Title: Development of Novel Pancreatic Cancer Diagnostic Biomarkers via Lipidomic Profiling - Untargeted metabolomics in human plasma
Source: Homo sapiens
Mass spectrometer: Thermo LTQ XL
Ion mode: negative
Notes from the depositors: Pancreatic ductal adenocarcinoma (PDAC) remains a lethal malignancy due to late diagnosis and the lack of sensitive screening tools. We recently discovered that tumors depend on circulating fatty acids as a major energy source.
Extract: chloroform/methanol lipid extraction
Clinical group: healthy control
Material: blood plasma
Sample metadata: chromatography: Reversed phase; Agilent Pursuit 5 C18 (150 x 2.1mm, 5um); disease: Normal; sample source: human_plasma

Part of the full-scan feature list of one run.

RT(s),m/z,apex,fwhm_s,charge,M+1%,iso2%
172,173.1,6.2e4,31,-,-,-
172,233.2,3.1e5,7,-,-,-
175,155.0,6.1e4,24,-,-,-
175,306.9,6.1e4,16,-,-,-
178,250.2,5.7e4,3,-,-,-
179,215.2,6.4e4,9,-,-,-
180,250.2,5.0e4,4,-,-,-
185,321.2,7.5e4,5,-,-,-
186,311.2,1.3e5,14,-,-,-
186,239.1,1.1e5,7,-,-,-
196,459.3,3.6e5,7,-,-,-
197,429.3,3.7e5,6,1,24,-
198,391.3,5.8e6,7,1,26,3
198,427.3,1.2e6,6,1,24,-
198,449.3,2.2e5,7,-,-,-
198,454.3,1.0e5,4,-,-,-
198,460.3,9.8e4,6,-,-,-
204,241.2,1.5e5,6,-,-,-
204,250.1,1.4e6,6,1,17,-
204,113.0,1.2e6,77,-,-,-
204,293.2,2.1e5,7,-,-,-
204,325.2,1.9e5,11,-,-,-
204,249.0,1.7e5,34,-,-,-
204,105.0,1.2e5,19,-,-,-
204,238.9,1.1e5,21,-,-,-
204,170.9,9.6e4,20,-,-,-
204,242.9,7.4e4,20,-,-,-
204,316.9,7.3e4,20,-,-,-
204,164.9,5.7e4,9,-,-,-
207,181.0,2.5e5,62,-,-,-
211,323.2,5.0e5,6,-,-,-
211,313.1,2.5e5,5,-,-,-
211,277.2,1.3e5,6,-,-,-
211,315.1,8.5e4,4,-,-,-
212,267.2,5.2e4,4,-,-,-
214,339.2,1.9e5,8,-,-,-
214,297.2,1.1e5,8,-,-,-
219,243.2,1.0e5,9,-,-,-
221,449.3,9.5e4,6,-,-,-
221,257.2,7.4e4,31,-,-,-
222,586.3,3.8e5,5,1,31,-
222,512.3,2.0e5,5,-,-,-
222,576.3,4.9e4,2,-,-,-
224,498.3,1.3e5,4,-,-,-
224,562.3,1.0e5,5,-,-,-
224,187.1,4.1e4,15,-,-,-
226,170.9,4.6e4,2,-,-,-
226,316.9,4.2e4,4,-,-,-
227,321.2,4.8e4,3,-,-,-
229,473.3,6.7e5,6,1,30,-
229,378.2,1.4e5,5,-,-,-
230,538.3,3.0e5,6,1,26,-
232,269.2,7.4e4,6,-,-,-
232,243.2,6.4e4,8,-,-,-
233,341.2,8.4e4,2,-,-,-
234,285.2,7.9e4,32,-,-,-
234,173.1,7.9e4,51,-,-,-
235,249.1,1.4e5,5,-,-,-
236,612.3,3.1e5,4,1,32,-
237,588.3,5.2e5,5,1,31,-
237,524.3,5.1e5,5,1,31,11
239,500.3,3.6e5,5,1,27,-
240,295.2,1.1e5,4,-,-,-
241,564.3,1.8e6,5,1,30,5
241,554.3,1.0e5,5,-,-,-
241,476.3,4.2e5,5,1,24,-
242,632.3,5.8e4,3,-,-,-
244,346.2,1.0e5,4,-,-,-
245,379.2,3.2e5,4,-,-,-
245,333.2,8.1e4,4,-,-,-
245,608.3,7.8e4,13,-,-,-
245,542.3,6.0e4,3,-,-,-
246,452.3,7.3e4,3,-,-,-
246,369.2,6.1e4,3,-,-,-
247,103.0,6.3e4,6,-,-,-
247,257.2,5.3e4,7,-,-,-
248,181.0,9.0e4,8,-,-,-
248,249.0,6.7e4,7,-,-,-
248,345.2,6.3e4,3,-,-,-
248,187.1,3.9e4,3,-,-,-
248,145.1,3.4e4,3,-,-,-
249,590.3,1.4e5,4,-,-,-
249,566.3,1.3e5,4,-,-,-
250,271.2,8.8e4,40,-,-,-
252,155.0,3.3e4,3,-,-,-
252,530.3,1.2e5,8,1,24,-
252,480.3,5.0e4,4,-,-,-
253,540.3,3.5e6,6,1,27,5
253,452.3,2.3e5,5,1,22,-
255,532.3,3.5e4,5,-,-,-
256,339.2,4.2e5,4,1,25,-
258,297.2,2.3e5,5,-,-,-
258,556.3,8.9e4,5,-,-,-
258,566.3,1.3e6,5,1,30,5
258,478.3,1.8e5,4,-,-,-
258,634.3,5.8e4,4,-,-,-
260,301.2,4.1e5,4,1,23,-
261,313.3,7.0e4,8,-,-,-
261,271.2,1.1e6,4,1,17,-
263,334.3,8.5e4,2,-,-,-
263,277.2,1.8e5,4,-,-,-
265,436.3,1.4e5,4,-,-,-
265,524.3,1.2e5,4,-,-,-
265,465.3,1.0e5,8,-,-,-
266,187.1,3.7e4,2,-,-,-
267,554.3,1.3e5,5,-,-,-
267,297.2,8.1e4,6,-,-,-
268,360.3,7.4e4,3,-,-,-
269,316.9,7.3e4,9,-,-,-
270,526.3,9.2e4,4,-,-,-
270,735.6,7.7e4,8,-,-,-
270,344.0,5.3e4,15,-,-,-
272,363.2,6.4e5,4,1,23,-
272,365.2,2.1e5,4,-,-,-
272,479.4,1.1e5,9,-,-,-
272,327.2,3.0e6,4,1,23,2
272,395.2,2.6e5,5,-,-,-
272,283.2,1.7e5,4,-,-,-
274,659.5,1.2e5,8,1,45,-
277,303.2,6.1e5,5,1,23,-
277,113.0,1.0e6,20,-,-,-
277,349.3,5.2e5,2,-,-,-
277,181.0,2.8e5,5,-,-,-
277,391.3,2.4e5,3,-,-,-
277,249.0,2.2e5,5,-,-,-
278,465.3,3.0e5,5,-,-,-
278,359.3,1.7e5,4,-,-,-
278,493.4,1.3e5,3,-,-,-
278,313.3,1.4e5,6,-,-,-
279,299.3,2.9e5,4,-,-,-
279,445.3,2.0e5,5,-,-,-
279,279.2,1.6e6,4,1,18,-
279,325.2,1.8e5,4,-,-,-
279,327.3,1.6e5,6,-,-,-
279,341.3,1.5e5,6,-,-,-
281,480.3,3.6e5,4,1,23,-
281,363.2,2.1e5,3,-,-,-
281,467.4,7.0e4,3,-,-,-
281,568.4,1.2e6,5,1,29,5
281,329.2,3.8e5,4,1,23,-
282,744.4,7.6e4,4,-,-,-
283,558.3,5.7e4,3,-,-,-
284,213.0,6.0e4,11,-,-,-
285,173.1,8.2e4,9,-,-,-
285,187.1,4.1e4,6,-,-,-
285,493.4,3.6e4,2,-,-,-
285,466.3,5.1e4,5,-,-,-
285,201.1,3.9e4,4,-,-,-
286,169.0,4.6e4,9,-,-,-
289,334.9,2.2e5,5,-,-,-
289,332.9,1.8e5,5,-,-,-
289,336.9,1.0e5,5,-,-,-
291,299.3,2.2e5,6,-,-,-
291,103.0,1.0e5,10,-,-,-
293,441.3,1.2e5,4,-,-,-
293,355.3,1.2e5,3,-,-,-
293,464.3,8.6e4,4,-,-,-
294,305.2,1.0e5,2,-,-,-
294,255.2,5.1e5,4,1,16,-
294,301.2,1.2e5,3,-,-,-
294,313.3,9.2e4,6,-,-,-
295,447.3,1.0e5,8,-,-,-
295,521.4,7.1e4,5,-,-,-
296,181.0,3.3e5,12,-,-,-
296,249.0,2.9e5,14,-,-,-
296,316.9,1.3e5,13,-,-,-
296,325.3,1.2e5,5,-,-,-
296,113.0,1.2e6,12,-,-,-
296,393.3,1.1e5,2,-,-,-
298,409.4,1.1e5,5,-,-,-
299,331.3,3.1e5,3,-,-,-
299,355.3,1.6e5,10,-,-,-
299,369.3,1.3e5,12,-,-,-
299,493.3,8.6e4,5,-,-,-
299,421.4,8.4e4,2,-,-,-
299,281.2,3.1e6,4,1,19,-
299,327.3,5.4e5,4,1,19,-
299,563.5,1.7e5,3,-,-,-
299,341.3,1.7e5,12,-,-,-
299,344.0,9.2e4,13,-,-,-
299,383.4,9.2e4,12,-,-,-
300,397.4,2.1e5,4,-,-,-
300,297.2,1.5e5,4,-,-,-
300,425.4,1.4e5,4,-,-,-
300,317.2,1.3e5,6,-,-,-
300,449.4,6.9e4,7,-,-,-
302,393.3,1.9e5,4,-,-,-
302,334.3,1.3e5,3,-,-,-
305,187.1,5.5e4,21,-,-,-
305,229.2,3.8e4,3,-,-,-
305,201.1,4.7e4,3,-,-,-
307,377.3,3.4e5,5,1,20,-
307,379.3,1.1e5,5,-,-,-
308,564.3,5.8e5,6,1,36,-
308,346.2,5.8e5,6,1,19,-
308,387.3,1.3e5,5,-,-,-
308,404.3,7.9e4,4,-,-,-
309,103.0,1.0e5,16,-,-,-
309,238.9,7.0e4,12,-,-,-
309,130.0,3.9e4,17,-,-,-
310,170.9,4.1e4,13,-,-,-
314,409.3,6.1e4,3,-,-,-
314,213.0,5.5e4,136,-,-,-
314,411.4,6.6e4,5,-,-,-
314,341.3,3.6e4,8,-,-,-
318,658.5,5.4e4,3,-,-,-
320,173.1,1.0e5,22,-,-,-
320,145.1,3.8e4,12,-,-,-
320,159.1,3.7e4,13,-,-,-
320,229.2,3.2e4,14,-,-,-
320,215.2,2.8e4,9,-,-,-
320,250.1,2.7e4,10,-,-,-
320,139.0,2.5e4,8,-,-,-
320,157.0,2.4e4,10,-,-,-
322,201.1,3.9e4,14,-,-,-
323,491.3,6.3e4,3,-,-,-
325,293.2,3.0e4,15,-,-,-
327,283.3,3.8e5,5,1,17,-
327,329.3,8.3e4,5,-,-,-
327,370.3,8.1e4,7,-,-,-
327,319.2,6.7e4,4,-,-,-
327,383.3,5.6e4,20,-,-,-
327,411.4,5.4e4,14,-,-,-
327,397.4,5.3e4,16,-,-,-
327,341.3,3.7e4,5,-,-,-
328,367.2,4.6e4,5,-,-,-
329,383.3,6.2e4,12,-,-,-
329,355.3,5.6e4,14,-,-,-
330,372.3,7.9e4,3,-,-,-
331,309.3,6.9e4,3,-,-,-
331,353.3,2.3e5,5,1,23,-
333,215.2,3.6e4,4,-,-,-
334,173.1,1.0e5,6,-,-,-
334,187.1,6.6e4,6,-,-,-
334,293.2,5.1e4,10,-,-,-
334,201.1,4.9e4,6,-,-,-
334,257.2,3.9e4,6,-,-,-
334,243.2,3.8e4,8,-,-,-
334,145.1,3.3e4,3,-,-,-
335,229.2,4.3e4,5,-,-,-
335,271.2,3.5e4,6,-,-,-
335,299.3,2.9e4,3,-,-,-
336,100.9,3.2e4,22,-,-,-
336,369.3,7.6e4,15,-,-,-
336,139.0,5.5e4,17,-,-,-
338,591.4,4.1e4,3,-,-,-
338,115.9,3.6e4,18,-,-,-
338,885.5,1.4e5,10,-,-,-
338,605.4,2.2e4,2,-,-,-
340,130.9,5.7e4,22,-,-,-
340,165.0,3.7e4,8,-,-,-
340,886.5,6.9e4,10,-,-,-
342,861.5,2.9e4,9,-,-,-
345,91.0,3.4e4,11,-,-,-
346,169.0,4.8e4,135,-,-,-
346,187.1,2.5e4,8,-,-,-
353,187.1,3.5e4,6,-,-,-
353,159.1,2.5e4,10,-,-,-
355,187.1,4.0e4,23,-,-,-
355,201.1,2.9e4,34,-,-,-
355,215.2,2.3e4,22,-,-,-
355,243.2,2.2e4,28,-,-,-
355,257.2,2.2e4,24,-,-,-
356,229.2,2.8e4,38,-,-,-
356,271.2,2.0e4,8,-,-,-
357,138.0,2.0e4,11,-,-,-
361,145.1,2.7e4,59,-,-,-
361,157.0,2.5e4,42,-,-,-
361,130.0,3.3e4,18,-,-,-
361,446.4,2.9e4,8,-,-,-
361,159.1,2.6e4,43,-,-,-
364,103.0,5.6e4,27,-,-,-
364,249.0,1.2e5,27,-,-,-
364,316.9,4.7e4,21,-,-,-
364,238.9,3.0e4,25,-,-,-
366,729.6,2.9e4,7,-,-,-
372,719.5,1.9e5,6,1,37,-
372,787.5,2.1e4,3,-,-,-
374,643.6,2.5e4,4,-,-,-
375,653.6,5.4e4,7,1,46,-
379,745.5,2.0e5,7,1,47,10
383,554.5,2.6e4,5,-,-,-
386,293.2,1.4e4,7,-,-,-
387,239.0,1.6e4,33,-,-,-
387,215.2,1.5e4,7,-,-,-
388,130.0,1.9e4,12,-,-,-
388,131.1,1.6e4,18,-,-,-
390,580.5,2.1e4,5,-,-,-
390,138.0,1.9e4,39,-,-,-
393,733.5,5.0e4,7,1,44,-
394,774.5,1.7e4,5,-,-,-
397,800.5,2.2e4,4,-,-,-
397,219.0,1.1e4,5,-,-,-
403,824.5,1.6e5,8,1,49,-
404,155.0,4.0e4,22,-,-,-
404,129.0,2.2e4,13,-,-,-
404,111.0,1.6e4,11,-,-,-
405,250.1,7.0e4,22,1,17,-
408,850.6,1.8e4,6,-,-,-
408,800.5,2.4e4,6,-,-,-
408,249.0,2.0e4,8,-,-,-
410,826.6,4.2e4,6,1,50,-
412,815.5,8.6e3,6,-,-,-
415,737.5,9.5e3,6,-,-,-
416,747.6,3.5e5,7,1,43,9
419,251.1,8.2e3,15,-,-,-
420,850.6,1.1e5,9,1,53,16
423,762.5,1.7e4,6,-,-,-
424,103.0,3.5e4,40,-,-,-
425,773.6,1.8e4,6,-,-,-
425,239.1,9.7e3,15,-,-,-
426,776.5,1.6e4,5,-,-,-
427,115.2,1.3e4,48,-,-,-
429,826.6,1.5e5,8,1,48,14
429,582.5,1.8e4,6,-,-,-
435,852.6,1.6e4,7,-,-,-
437,129.0,3.0e4,32,-,-,-
441,802.6,1.8e5,12,1,48,14
445,746.5,2.1e4,8,-,-,-
448,828.6,6.0e4,18,1,48,-
449,249.0,1.7e4,9,-,-,-
449,239.1,1.5e4,10,-,-,-
449,187.1,1.3e4,26,-,-,-
449,159.1,1.2e4,6,-,-,-
453,852.6,4.6e4,8,1,55,-
453,810.6,1.2e4,5,-,-,-
458,722.5,1.8e5,5,1,44,-
459,155.0,5.8e4,16,-,-,-
460,748.5,3.1e5,7,1,48,12
460,495.3,8.7e4,8,1,29,-
460,469.3,5.0e4,9,-,-,-
460,127.0,4.9e4,10,-,-,-
460,115.2,2.9e4,5,-,-,-
460,145.8,2.5e4,3,-,-,-
460,395.4,2.3e4,4,-,-,-
462,113.0,1.4e6,8,1,2,-
464,698.5,8.4e4,5,1,42,-
464,181.0,6.9e4,10,-,-,-
464,130.0,4.1e4,7,-,-,-
464,103.0,2.0e4,6,-,-,-
464,139.0,1.9e4,3,-,-,-
465,249.0,4.5e4,8,-,-,-
465,157.0,4.3e4,9,-,-,-
465,344.0,3.7e4,12,-,-,-
465,141.0,2.7e4,8,-,-,-
465,581.5,2.5e4,5,-,-,-
465,293.2,2.3e4,6,-,-,-
465,381.4,2.2e4,7,-,-,-
467,129.0,2.5e4,5,-,-,-
467,103.0,2.2e4,5,-,-,-
467,786.6,1.6e4,5,-,-,-
468,812.6,3.9e4,6,1,48,-
469,816.6,1.4e4,5,-,-,-
471,159.0,1.8e4,11,-,-,-
472,775.6,5.4e4,7,1,45,-
472,838.6,1.3e4,5,-,-,-
475,778.6,1.2e4,7,-,-,-
477,878.6,2.4e4,9,1,59,-
483,804.6,9.9e4,10,1,48,13
483,145.8,6.0e3,21,-,-,-
492,854.6,6.2e4,11,1,52,14
493,766.5,6.1e3,4,-,-,-
499,249.0,2.3e4,6,-,-,-
505,830.6,1.4e5,14,1,47,15
505,103.0,2.8e4,14,-,-,-
505,129.0,2.8e4,19,-,-,-
509,250.1,5.7e4,124,-,-,-
510,774.5,1.7e4,8,-,-,-
510,111.0,2.0e4,23,-,-,-
510,127.0,1.1e4,18,-,-,-
515,157.0,1.3e4,9,-,-,-
515,175.0,1.6e4,8,-,-,-
517,249.0,4.1e4,10,-,-,-
517,219.0,1.4e4,10,-,-,-
517,316.9,1.2e4,4,-,-,-
518,344.0,2.6e4,135,-,-,-
521,750.5,5.4e4,11,1,47,-
522,239.0,1.4e4,36,-,-,-
526,856.6,6.3e4,11,1,50,-
526,127.0,1.2e4,5,-,-,-
530,219.0,1.3e4,31,-,-,-
532,138.0,1.7e4,53,-,-,-
532,91.0,1.5e4,11,-,-,-
537,103.0,2.6e4,20,-,-,-
537,159.1,1.9e4,45,-,-,-
537,201.1,1.6e4,47,-,-,-
539,157.0,2.0e4,23,-,-,-
539,130.0,1.7e4,11,-,-,-
539,726.5,1.6e4,7,-,-,-
539,229.2,1.3e4,14,-,-,-
539,181.0,8.2e4,27,-,-,-
539,249.0,7.9e4,15,-,-,-
539,316.9,2.6e4,13,-,-,-
539,175.0,1.3e4,11,-,-,-
546,91.0,1.1e4,4,-,-,-
548,803.6,6.4e4,10,1,53,-
551,829.6,3.0e4,24,-,-,-
555,175.0,1.3e4,9,-,-,-
559,832.6,5.9e4,15,1,50,-
559,830.6,1.8e4,20,-,-,-
